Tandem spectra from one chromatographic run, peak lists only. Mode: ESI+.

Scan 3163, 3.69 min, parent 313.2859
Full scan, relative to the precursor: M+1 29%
57.069 100
59.042 25
67.055 25
71.090 50
85.032 100
91.053 25
93.905 25
95.089 50
97.100 25
98.976 25
103.025 25
109.104 50
123.077 50
132.978 25
167.988 25
188.937 25
199.969 50
238.074 25
239.990 25
250.200 25
254.054 25
304.240 50

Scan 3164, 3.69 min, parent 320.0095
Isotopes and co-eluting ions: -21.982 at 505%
56.969 14
67.981 14
72.084 27
74.931 97
81.999 55
116.077 14
125.951 7
137.067 7
143.125 14
145.009 7
147.957 7
150.062 14
154.046 7
190.020 14
191.998 57
194.010 20
202.023 14
209.999 34
219.994 20
223.985 14
238.004 100
320.013 14

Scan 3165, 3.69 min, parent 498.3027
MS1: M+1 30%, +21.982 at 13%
40.950 10
66.037 10
83.090 10
85.111 10
88.038 30
95.089 10
106.054 10
147.124 10
155.016 20
160.908 10
173.022 20
176.003 10
180.947 10
205.063 10
210.001 10
211.903 10
238.000 30
239.237 20
313.283 100
326.283 30
393.254 30
457.016 20

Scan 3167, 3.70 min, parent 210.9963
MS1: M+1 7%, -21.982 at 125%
56.967 100
100.994 52
110.982 4
128.993 13

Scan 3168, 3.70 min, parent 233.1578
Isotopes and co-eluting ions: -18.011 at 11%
44.052 6
56.052 6
56.970 19
60.009 6
69.074 6
74.064 12
86.099 100
95.069 6
100.998 19
110.983 6
127.031 12
128.991 19
152.081 6
154.128 5
156.053 5
157.126 6
157.861 5
158.167 5
160.804 5
167.209 5
175.031 6
225.834 6

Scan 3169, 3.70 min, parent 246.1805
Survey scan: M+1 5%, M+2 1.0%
85.032 100

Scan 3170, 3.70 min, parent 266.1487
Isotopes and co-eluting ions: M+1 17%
60.084 4
85.032 100
136.064 4

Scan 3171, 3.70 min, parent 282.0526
82.982 8
85.034 100
85.936 8
96.071 8
98.978 23
105.033 15
111.004 8
119.049 8
121.103 8
122.971 15
125.094 8
127.967 8
134.039 8
135.062 8
136.065 23
148.065 15
150.972 76
154.048 15
168.984 23
194.992 15
207.074 15
236.040 15

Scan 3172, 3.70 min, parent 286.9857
94.866 10
98.979 10
122.070 10
123.058 10
124.094 10
136.065 10
150.977 20
152.066 10
154.942 40
158.123 10
161.072 10
165.144 10
166.077 10
168.980 10
172.950 10
182.969 9
196.952 30
198.967 40
214.960 100
224.059 10
226.965 10
268.061 10

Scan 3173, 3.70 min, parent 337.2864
59.061 33
74.931 67
78.987 100
81.997 33
83.984 33
95.089 33
109.105 33
154.095 67
154.916 33
182.090 67
193.920 33
196.954 33
204.026 33
210.001 33
210.996 67
214.958 67
219.990 33
233.035 33
237.915 67
253.110 33
255.075 33
260.064 33

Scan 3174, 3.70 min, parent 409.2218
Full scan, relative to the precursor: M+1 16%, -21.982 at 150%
48.918 25
86.937 25
97.936 50
137.123 25
141.865 25
150.177 25
175.083 25
226.959 25
232.962 25
236.009 25
240.999 50
259.142 21
261.064 21
285.176 25
301.030 25
308.281 25
319.018 25
329.107 25
331.022 25
352.202 25
374.672 25
409.220 100

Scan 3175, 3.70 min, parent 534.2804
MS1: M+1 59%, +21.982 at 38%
47.047 25
69.047 25
72.082 100
89.066 25
154.159 25
185.095 75
201.133 25
251.119 50
256.173 50
266.070 50
278.000 25
284.175 75
286.164 25
291.075 50
312.990 25
335.046 25
384.959 50
385.227 25
386.295 25
429.185 100
447.200 50
475.003 50

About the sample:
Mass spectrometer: ABI Sciex 6600 TripleTOF
Preparation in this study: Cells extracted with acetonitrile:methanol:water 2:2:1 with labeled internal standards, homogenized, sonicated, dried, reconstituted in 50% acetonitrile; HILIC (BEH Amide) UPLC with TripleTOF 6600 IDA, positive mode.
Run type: pooled QC
Sample: material: Breast cancer cells; chromatography: Reversed phase; ACQUITY UPLC BEH Amide (100 x 2.1mm,1.7um); treatment: quality control; sample source: MCF-7 cell
Title: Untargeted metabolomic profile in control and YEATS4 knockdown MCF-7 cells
